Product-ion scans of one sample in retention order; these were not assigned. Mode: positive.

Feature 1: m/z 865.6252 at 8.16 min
"m/z","Rel. Int. [%]"
"861.6744","1"
"865.6253","100"

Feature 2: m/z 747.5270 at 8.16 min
"m/z","Rel. Int. [%]"
"81.0282","2"
"99.0791","3"
"101.0937","3"
"115.0734","2"
"117.0892","7"
"157.1015","3"
"157.1193","2"
"175.1319","5"
"186.1233","10"
"206.1391","1"
"215.1452","10"
"233.1751","3"
"244.1654","9"
"273.1866","8"
"302.2058","4"
"302.7104","2"
"313.2001","2"
"331.2231","4"
"360.2479","2"
"389.2512","5"
"390.2546","1"
"447.2932","7"
"503.3190","1"
"505.3343","6"
"506.3350","2"
"561.3583","2"
"563.3768","5"
"564.3810","1"
"621.4172","5"
"679.4616","5"
"680.4611","1"
"689.5181","9"
"690.5186","3"
"737.5028","4"
"738.5052","2"
"747.5241","100"

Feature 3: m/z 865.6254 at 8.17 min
"m/z","Rel. Int. [%]"
"861.6696","1"
"862.6724","1"
"865.6256","100"

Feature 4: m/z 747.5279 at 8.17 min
"m/z","Rel. Int. [%]"
"81.0287","3"
"99.0785","4"
"101.0940","3"
"115.0738","4"
"117.0893","9"
"157.1033","3"
"157.1197","3"
"175.1315","4"
"185.1174","2"
"186.1228","9"
"206.1395","2"
"215.1449","9"
"233.1752","4"
"235.1600","2"
"244.1662","10"
"273.1876","10"
"302.2073","9"
"302.7104","2"
"313.1982","2"
"331.2194","4"
"389.2500","8"
"447.2910","10"
"503.3163","2"
"505.3364","9"
"506.3387","2"
"561.3583","3"
"563.3729","8"
"621.4180","7"
"622.4239","2"
"679.4614","8"
"680.4677","2"
"689.5171","10"
"690.5220","3"
"737.5020","6"
"738.5103","2"
"747.5245","100"

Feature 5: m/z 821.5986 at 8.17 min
"m/z","Rel. Int. [%]"
"817.6478","1"
"821.5981","100"

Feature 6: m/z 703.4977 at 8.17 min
"m/z","Rel. Int. [%]"
"645.4900","10"
"646.4934","3"
"647.4957","1"
"703.4971","100"

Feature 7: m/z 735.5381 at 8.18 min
"m/z","Rel. Int. [%]"
"87.0413","15"
"99.0784","24"
"101.0941","24"
"108.0844","34"
"115.0731","20"
"117.0888","71"
"118.0920","8"
"137.1056","46"
"157.1207","26"
"159.1383","10"
"166.1268","38"
"175.1322","89"
"195.1476","24"
"204.1533","48"
"215.1616","5"
"224.1682","6"
"231.1588","9"
"233.1741","100"
"234.1758","9"
"262.1950","51"
"263.1986","6"
"289.2000","5"
"291.2161","29"
"291.7186","12"
"309.2267","7"
"320.2389","10"
"320.7387","5"
"349.2575","18"
"367.2686","10"
"378.2813","5"
"425.3118","15"
"483.3524","8"
"541.3979","8"
"599.4367","7"
"733.5450","28"
"735.5431","5"

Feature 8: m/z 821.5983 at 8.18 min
"m/z","Rel. Int. [%]"
"186.1241","1"
"817.6472","1"
"818.6506","1"
"821.5989","100"

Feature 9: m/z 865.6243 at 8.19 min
"m/z","Rel. Int. [%]"
"117.0881","1"
"861.6700","1"
"862.6819","1"
"863.6069","1"
"865.6251","100"

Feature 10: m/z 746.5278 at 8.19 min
"m/z","Rel. Int. [%]"
"81.0288","16"
"99.0785","29"
"101.0943","28"
"115.0727","25"
"117.0891","58"
"157.1023","32"
"157.1207","35"
"175.1325","49"
"185.1147","25"
"186.1235","100"
"214.1373","18"
"215.1446","95"
"233.1729","32"
"243.1565","20"
"244.1653","70"
"273.1874","76"
"302.2064","49"
"302.7097","16"
"313.1988","16"
"331.2271","44"
"360.2500","15"
"389.2501","43"
"445.2781","25"
"447.2921","71"
"503.3208","25"
"505.3331","52"
"561.3593","22"
"563.3763","51"
"619.4000","21"
"621.4187","33"
"677.4436","24"
"679.4587","43"
"680.4706","17"
"689.5145","19"
"735.4860","15"
"737.4996","28"

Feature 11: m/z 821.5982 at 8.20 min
"m/z","Rel. Int. [%]"
"215.1448","1"
"244.1654","1"
"817.6509","1"
"818.6464","1"
"821.5985","100"

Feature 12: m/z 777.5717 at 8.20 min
"m/z","Rel. Int. [%]"
"773.6185","1"
"777.5714","100"

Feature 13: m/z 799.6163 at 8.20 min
"m/z","Rel. Int. [%]"
"81.0262","10"
"87.0423","12"
"89.0567","45"
"101.0948","7"
"117.0905","24"
"133.0848","43"
"157.1231","10"
"175.1321","18"
"177.1117","22"
"186.1241","22"
"208.1359","11"
"215.1468","13"
"237.1580","9"
"244.1652","22"
"266.1765","16"
"273.1862","19"
"295.2025","12"
"302.2071","10"
"324.2168","7"
"331.2226","12"
"341.3400","9"
"353.2260","10"
"389.2472","7"
"447.2987","16"
"505.3361","22"
"547.3286","9"
"549.3640","9"
"563.3789","19"
"607.3980","7"
"621.4164","15"
"665.4435","9"
"679.4667","8"
"737.5067","11"
"795.5536","10"
"796.5500","13"
"799.6157","100"

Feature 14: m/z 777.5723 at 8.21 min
"m/z","Rel. Int. [%]"
"773.6194","1"
"774.6217","1"
"777.5723","100"

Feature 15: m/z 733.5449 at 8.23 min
"m/z","Rel. Int. [%]"
"108.0831","1"
"117.0890","1"
"175.1332","1"
"233.1747","1"
"291.2159","1"
"733.5449","100"

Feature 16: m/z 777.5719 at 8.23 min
"m/z","Rel. Int. [%]"
"186.1221","1"
"773.6196","1"
"775.5579","1"
"777.5709","100"

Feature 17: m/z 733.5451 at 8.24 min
"m/z","Rel. Int. [%]"
"175.1331","1"
"233.1746","1"
"733.5452","100"

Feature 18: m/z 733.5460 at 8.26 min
"m/z","Rel. Int. [%]"
"81.0273","1"
"87.0408","2"
"99.0792","1"
"108.0850","1"
"115.0741","1"
"117.0901","3"
"137.1043","1"
"157.1230","1"
"175.1312","1"
"204.1533","1"
"233.1759","2"
"258.1665","1"
"262.1913","1"
"287.6832","1"
"291.2159","1"
"533.3328","1"
"730.4886","1"
"731.4706","1"
"731.5283","2"
"733.5448","100"

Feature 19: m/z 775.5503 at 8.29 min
"m/z","Rel. Int. [%]"
"81.0278","13"
"99.0783","30"
"101.0951","17"
"115.0733","26"
"117.0895","61"
"157.1026","16"
"157.1210","25"
"159.1376","15"
"175.1310","55"
"186.1235","79"
"206.1412","11"
"215.1449","100"
"233.1742","25"
"244.1650","91"
"273.1871","66"
"302.2080","49"
"302.7085","29"
"313.1981","13"
"331.2245","30"
"331.7277","15"
"360.2499","15"
"389.2493","33"
"418.2931","14"
"447.2937","71"
"503.3214","11"
"505.3351","43"
"561.3543","14"
"563.3759","35"
"564.3799","12"
"619.4015","10"
"621.4178","39"
"622.4210","17"
"679.4611","34"
"680.4645","18"
"737.5009","27"
"738.5074","18"

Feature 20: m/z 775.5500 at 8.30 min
"m/z","Rel. Int. [%]"
"81.0283","27"
"99.0789","35"
"101.0944","50"
"115.0729","31"
"117.0890","83"
"157.1043","26"
"157.1204","34"
"159.1382","18"
"175.1319","63"
"186.1235","85"
"206.1394","26"
"215.1452","86"
"233.1737","28"
"235.1627","19"
"244.1653","100"
"273.1866","93"
"302.2072","92"
"302.7090","25"
"303.2137","18"
"313.1982","19"
"331.2183","30"
"331.7270","22"
"360.2500","31"
"389.2519","53"
"447.2931","79"
"448.2948","23"
"505.3352","76"
"506.3424","20"
"561.3611","23"
"563.3738","75"
"621.4204","86"
"622.4193","19"
"679.4583","77"
"680.4640","28"
"737.5009","39"
"738.5064","29"

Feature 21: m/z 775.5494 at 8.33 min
"m/z","Rel. Int. [%]"
"81.0288","24"
"99.0790","43"
"101.0944","24"
"115.0740","26"
"117.0890","78"
"157.1022","33"
"157.1206","40"
"175.1316","50"
"186.1238","95"
"214.1356","19"
"215.1445","97"
"233.1736","50"
"244.1661","88"
"273.1868","100"
"302.2072","78"
"302.7099","30"
"331.2260","42"
"360.2484","22"
"360.7506","19"
"389.2510","69"
"445.2763","19"
"447.2935","73"
"448.2968","18"
"503.3176","23"
"505.3319","69"
"506.3368","20"
"561.3635","17"
"563.3782","54"
"564.3815","22"
"619.4014","20"
"621.4178","65"
"622.4243","18"
"677.4424","22"
"679.4599","50"
"680.4652","20"
"737.5024","47"

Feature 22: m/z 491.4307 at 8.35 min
"m/z","Rel. Int. [%]"
"83.0844","2"
"85.0980","9"
"86.1016","2"
"89.0577","59"
"90.0625","3"
"97.1047","1"
"99.1139","5"
"107.0671","2"
"114.1334","2"
"117.0928","1"
"125.1335","2"
"127.1455","3"
"133.0849","41"
"134.0885","4"
"135.0854","2"
"151.0950","7"
"153.1580","2"
"155.1787","3"
"168.1832","2"
"177.1116","24"
"195.1231","8"
"211.2385","2"
"217.1032","1"
"221.1389","7"
"239.1484","46"
"240.1511","4"
"241.1581","2"
"253.2897","4"
"254.2890","2"
"297.3154","5"
"341.3422","6"
"385.3678","5"
"447.3191","1"
"447.4023","5"
"488.3373","2"
"491.4312","100"

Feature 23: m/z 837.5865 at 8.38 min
"m/z","Rel. Int. [%]"
"87.0420","1"
"99.0776","2"
"101.0924","3"
"108.0849","2"
"115.0736","4"
"117.0902","8"
"137.1053","2"
"157.1227","2"
"159.1411","2"
"166.1260","2"
"175.1322","7"
"176.1369","1"
"195.1484","1"
"204.1563","3"
"224.1711","1"
"226.1656","2"
"233.1753","7"
"248.1794","2"
"262.1954","3"
"262.7055","1"
"277.1983","1"
"291.2195","5"
"291.7178","1"
"320.2357","1"
"331.2118","1"
"335.2416","1"
"349.2518","1"
"378.2808","1"
"505.3367","2"
"563.3728","1"
"619.4033","1"
"833.6000","2"
"834.5776","2"
"835.0998","3"
"835.6044","6"
"837.5758","100"

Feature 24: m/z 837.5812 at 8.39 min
"m/z","Rel. Int. [%]"
"87.0412","3"
"99.0788","4"
"101.0936","4"
"108.0848","2"
"115.0733","3"
"117.0895","6"
"133.0788","1"
"137.1058","2"
"157.1210","3"
"159.1380","1"
"166.1265","1"
"175.1315","7"
"190.1413","1"
"195.1456","3"
"204.1559","4"
"215.1620","2"
"219.1586","1"
"233.1757","4"
"262.1978","2"
"273.1882","1"
"284.2130","1"
"291.2188","2"
"320.2383","1"
"331.2199","1"
"349.2596","2"
"389.2496","1"
"407.3042","1"
"505.3327","1"
"563.3826","1"
"621.4133","1"
"679.4633","1"
"833.5692","1"
"834.5873","1"
"835.0934","5"
"835.6047","8"
"837.5751","100"

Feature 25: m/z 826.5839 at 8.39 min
"m/z","Rel. Int. [%]"
"99.0785","42"
"115.0724","31"
"117.0900","100"
"157.1218","29"
"175.1316","56"
"179.1148","37"
"186.1219","63"
"215.1453","87"
"233.1738","57"
"237.1574","32"
"244.1673","79"
"266.1756","67"
"273.1887","69"
"295.2007","35"
"302.2042","66"
"324.2208","43"
"331.2241","51"
"389.2578","40"
"433.2750","36"
"447.2920","100"
"491.3208","38"
"505.3345","71"
"549.3607","32"
"563.3733","74"
"564.3784","32"
"607.4005","42"
"621.4203","77"
"665.4414","34"
"679.4551","53"
"723.4883","43"
"737.5007","39"
"781.5315","33"
"795.5443","30"
"822.5555","56"
"823.0528","58"
"823.5536","49"

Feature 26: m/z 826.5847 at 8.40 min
"m/z","Rel. Int. [%]"
"81.0292","25"
"87.0407","33"
"99.0788","35"
"101.0939","39"
"117.0892","89"
"157.1224","42"
"175.1326","81"
"179.1149","27"
"186.1247","89"
"208.1349","27"
"215.1438","100"
"233.1726","36"
"237.1587","33"
"244.1650","79"
"266.1810","57"
"273.1865","99"
"295.1998","40"
"302.2097","58"
"324.2213","41"
"331.2218","46"
"389.2543","53"
"433.2790","36"
"447.2942","71"
"448.2957","26"
"491.3157","36"
"505.3317","51"
"563.3729","57"
"607.4039","32"
"621.4130","31"
"665.4408","32"
"679.4611","53"
"723.4866","31"
"737.4996","45"
"781.5239","39"
"823.0557","33"
"823.5578","31"

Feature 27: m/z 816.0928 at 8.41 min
"m/z","Rel. Int. [%]"
"87.0421","37"
"99.0778","45"
"101.0940","25"
"103.0725","11"
"108.0836","33"
"115.0730","41"
"117.0880","71"
"137.1049","21"
"145.1212","11"
"157.1197","30"
"159.1348","8"
"161.1154","9"
"166.1265","26"
"175.1322","100"
"184.0766","12"
"197.1459","19"
"204.1523","34"
"215.1637","8"
"224.1710","9"
"226.1662","20"
"233.1743","96"
"255.1847","10"
"262.1963","18"
"284.2126","19"
"291.2170","60"
"291.7193","17"
"309.2282","8"
"313.2254","14"
"320.2387","17"
"349.2639","13"
"378.2818","10"
"425.3153","12"
"483.3605","9"
"599.4374","11"
"813.5764","11"
"814.5667","16"

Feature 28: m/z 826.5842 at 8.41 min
"m/z","Rel. Int. [%]"
"81.0283","30"
"87.0407","26"
"99.0779","47"
"101.0942","44"
"115.0737","46"
"117.0898","90"
"157.1205","44"
"175.1326","73"
"179.1156","32"
"186.1229","100"
"206.1408","26"
"208.1381","43"
"215.1445","99"
"233.1739","45"
"237.1585","51"
"244.1650","82"
"266.1762","38"
"273.1871","93"
"295.1997","54"
"302.2076","69"
"324.2216","24"
"331.2290","37"
"353.2393","25"
"389.2505","46"
"433.2725","27"
"447.2929","32"
"505.3373","40"
"563.3767","41"
"621.4168","53"
"665.4466","29"
"679.4599","36"
"723.4902","26"
"737.4977","26"
"781.5314","29"
"823.0538","30"
"823.5632","27"

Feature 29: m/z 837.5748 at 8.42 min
"m/z","Rel. Int. [%]"
"87.0410","1"
"99.0763","1"
"101.0934","1"
"108.0818","1"
"115.0720","1"
"117.0898","3"
"157.1222","1"
"175.1318","2"
"184.0777","1"
"186.1239","1"
"204.1529","1"
"231.1615","1"
"233.1754","3"
"262.1969","1"
"273.1869","1"
"291.2153","1"
"302.2116","1"
"331.2305","1"
"389.2562","1"
"447.2878","1"
"505.3335","1"
"549.3556","1"
"563.3817","1"
"621.4177","1"
"679.4600","1"
"833.5872","1"
"834.0919","1"
"834.5770","1"
"835.0984","4"
"835.6033","6"
"836.0430","1"
"837.5753","100"

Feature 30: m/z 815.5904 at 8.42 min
"m/z","Rel. Int. [%]"
"79.0629","12"
"99.0774","31"
"101.0756","12"
"101.0927","23"
"103.0737","14"
"108.0841","47"
"115.0739","37"
"117.0885","66"
"137.1075","24"
"157.1230","26"
"161.1173","11"
"166.1294","22"
"175.1322","94"
"184.0704","21"
"195.1498","18"
"197.1465","24"
"204.1546","23"
"224.1677","17"
"226.1660","30"
"233.1743","100"
"255.1910","22"
"262.1961","35"
"284.2096","14"
"291.2163","44"
"309.2281","16"
"313.2303","18"
"313.7326","14"
"320.2354","19"
"320.7383","13"
"349.2545","22"
"353.2491","15"
"411.2920","12"
"541.3964","13"
"813.0767","17"
"813.5872","23"
"814.0851","18"

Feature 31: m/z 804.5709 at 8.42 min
"m/z","Rel. Int. [%]"
"99.0774","43"
"101.0919","40"
"115.0740","24"
"117.0895","100"
"157.1185","28"
"175.1343","30"
"184.0759","38"
"186.1238","83"
"215.1432","67"
"233.1720","52"
"244.1658","93"
"273.1815","67"
"302.2070","56"
"302.7171","25"
"331.2276","51"
"331.7301","31"
"360.2464","25"
"389.2526","66"
"429.2798","23"
"447.2963","76"
"505.3326","76"
"561.3548","22"
"563.3702","56"
"564.3815","33"
"621.4210","35"
"622.4196","21"
"679.4605","56"
"680.4620","25"
"737.4930","41"
"793.5426","26"
"795.5386","27"
"796.5448","26"
"800.5293","23"
"801.0318","25"
"801.5487","43"
"804.5729","27"

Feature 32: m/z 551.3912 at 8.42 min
"m/z","Rel. Int. [%]"
"81.0281","46"
"87.0409","49"
"99.0785","22"
"101.0574","28"
"101.0923","24"
"103.0752","18"
"108.0835","100"
"115.0708","47"
"117.0886","63"
"130.0971","24"
"137.1018","56"
"157.1237","23"
"161.1174","20"
"166.1276","57"
"175.1317","61"
"177.1192","27"
"186.1243","34"
"188.1406","27"
"195.1509","19"
"204.1512","27"
"206.1393","24"
"215.1429","59"
"224.1695","31"
"233.1748","48"
"235.1575","20"
"291.2161","31"
"313.1982","20"
"331.2050","17"
"353.2380","19"
"362.2503","17"
"375.2415","28"
"389.2473","50"
"433.2688","16"
"447.2863","35"
"505.3521","19"
"549.3665","41"

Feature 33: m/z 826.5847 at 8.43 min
"m/z","Rel. Int. [%]"
"81.0287","23"
"87.0417","24"
"99.0782","63"
"101.0946","40"
"115.0739","45"
"117.0897","87"
"157.1207","33"
"175.1330","75"
"179.1158","38"
"186.1229","76"
"208.1368","35"
"215.1435","74"
"233.1731","40"
"237.1574","33"
"244.1655","76"
"266.1813","52"
"273.1862","100"
"295.1984","40"
"302.2076","58"
"302.7068","26"
"324.2194","24"
"331.2256","35"
"389.2566","29"
"433.2749","35"
"447.2924","39"
"491.3222","32"
"505.3321","51"
"549.3594","25"
"563.3751","37"
"607.4000","23"
"621.4221","36"
"665.4468","23"
"679.4597","23"
"723.4871","32"
"822.5504","32"
"823.0570","28"

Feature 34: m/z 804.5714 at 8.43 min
"m/z","Rel. Int. [%]"
"81.0301","31"
"99.0793","34"
"101.0927","24"
"115.0729","32"
"117.0888","66"
"157.1171","29"
"175.1315","47"
"186.1244","94"
"215.1440","100"
"233.1762","48"
"235.1603","18"
"244.1654","89"
"273.1852","77"
"293.2055","19"
"302.2067","51"
"302.7073","32"
"331.2224","21"
"360.2468","16"
"389.2531","71"
"390.2626","18"
"418.2949","18"
"447.2950","83"
"503.3174","27"
"505.3354","69"
"563.3792","58"
"564.3832","20"
"603.4055","16"
"621.4202","80"
"679.4564","68"
"680.4626","21"
"737.5046","60"
"738.5072","25"
"795.5438","39"
"796.5468","19"
"801.0326","18"
"801.5403","26"

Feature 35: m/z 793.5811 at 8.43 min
"m/z","Rel. Int. [%]"
"87.0410","25"
"99.0782","37"
"101.0929","14"
"108.0847","57"
"115.0737","18"
"116.0787","10"
"117.0885","90"
"118.0926","12"
"137.1077","25"
"157.1232","37"
"159.1360","9"
"166.1269","33"
"173.1165","10"
"175.1325","87"
"176.1376","12"
"195.1507","19"
"204.1528","41"
"215.1619","12"
"216.1699","8"
"224.1713","15"
"231.1565","14"
"233.1747","100"
"262.1957","57"
"291.2160","41"
"291.7192","30"
"292.2182","16"
"300.7247","10"
"320.2383","22"
"349.2605","16"
"367.2695","11"
"407.3039","10"
"483.3558","10"
"541.3990","11"
"599.4266","8"
"737.4874","9"
"791.5811","50"

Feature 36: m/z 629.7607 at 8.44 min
"m/z","Rel. Int. [%]"
"81.0303","5"
"87.0411","8"
"89.0562","4"
"99.0794","3"
"108.0844","12"
"115.0739","6"
"117.0902","9"
"133.0834","6"
"137.0973","4"
"139.0738","3"
"157.1201","4"
"166.1251","5"
"175.1330","8"
"179.1207","3"
"186.1228","6"
"195.8047","3"
"231.1619","5"
"233.1753","10"
"234.1816","4"
"235.1582","4"
"273.1943","3"
"291.2168","3"
"311.1732","2"
"372.2528","3"
"391.2312","4"
"419.2604","3"
"435.2576","4"
"447.2948","6"
"449.2871","3"
"493.3006","4"
"505.3311","3"
"563.3654","3"
"627.4705","7"
"628.1523","3"
"629.7529","100"

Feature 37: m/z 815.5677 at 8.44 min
"m/z","Rel. Int. [%]"
"87.0407","2"
"99.0783","5"
"101.0934","2"
"108.0843","3"
"115.0739","4"
"117.0892","9"
"137.1047","4"
"157.1203","3"
"159.1373","1"
"166.1273","3"
"168.1245","1"
"175.1327","11"
"176.1326","1"
"195.1486","2"
"197.1445","2"
"204.1518","4"
"219.1590","1"
"226.1672","4"
"231.1569","1"
"233.1745","10"
"234.1794","1"
"255.1865","4"
"262.1952","4"
"273.1872","1"
"284.2086","2"
"291.2159","4"
"313.2297","1"
"320.2396","1"
"349.2595","2"
"389.2567","1"
"407.2989","1"
"411.2952","1"
"621.4254","1"
"813.0859","4"
"813.5854","5"
"815.5621","100"

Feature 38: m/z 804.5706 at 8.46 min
"m/z","Rel. Int. [%]"
"81.0282","16"
"87.0423","12"
"99.0784","38"
"101.0938","35"
"115.0730","23"
"117.0893","67"
"157.1020","22"
"157.1208","28"
"175.1317","48"
"186.1237","82"
"206.1395","18"
"215.1452","93"
"233.1740","32"
"235.1598","13"
"244.1661","100"
"273.1859","88"
"302.2072","69"
"302.7080","25"
"331.2257","38"
"331.7295","23"
"360.2485","21"
"371.2405","13"
"389.2522","36"
"418.2906","14"
"447.2915","49"
"503.3177","13"
"505.3343","49"
"506.3367","14"
"561.3602","13"
"563.3770","43"
"621.4197","58"
"622.4204","14"
"679.4596","36"
"680.4666","13"
"737.5054","29"
"795.5483","22"

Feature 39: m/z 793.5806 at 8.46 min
"m/z","Rel. Int. [%]"
"87.0415","25"
"99.0783","18"
"101.0946","22"
"108.0842","37"
"115.0736","29"
"116.0746","7"
"117.0893","76"
"118.0940","7"
"137.1047","22"
"157.1209","26"
"159.1364","7"
"166.1272","34"
"173.1184","7"
"175.1319","85"
"176.1364","14"
"195.1488","12"
"204.1532","44"
"215.1614","6"
"224.1695","10"
"231.1551","6"
"233.1747","100"
"234.1770","10"
"262.1958","51"
"291.2151","37"
"291.7208","12"
"309.2294","8"
"320.2377","25"
"349.2575","13"
"367.2707","13"
"407.2961","7"
"425.3111","17"
"465.3400","6"
"483.3577","7"
"541.3958","8"
"599.4399","6"
"791.5516","11"

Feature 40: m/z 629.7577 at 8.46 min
"m/z","Rel. Int. [%]"
"81.0246","2"
"81.0665","2"
"87.0418","7"
"89.0587","2"
"99.0783","6"
"103.0724","2"
"108.0850","12"
"115.0732","5"
"117.0886","9"
"133.0787","2"
"137.1056","2"
"150.0928","3"
"157.1197","4"
"166.1272","5"
"175.1321","7"
"186.1228","8"
"195.1450","2"
"215.1458","6"
"233.1740","9"
"244.1578","2"
"291.2125","3"
"371.2455","3"
"377.2068","3"
"389.2481","3"
"393.3546","2"
"409.2617","3"
"419.2662","2"
"435.2534","3"
"438.2798","2"
"445.2791","2"
"447.2886","2"
"622.0873","2"
"626.4328","3"
"627.4414","3"
"627.9041","3"
"629.7556","100"
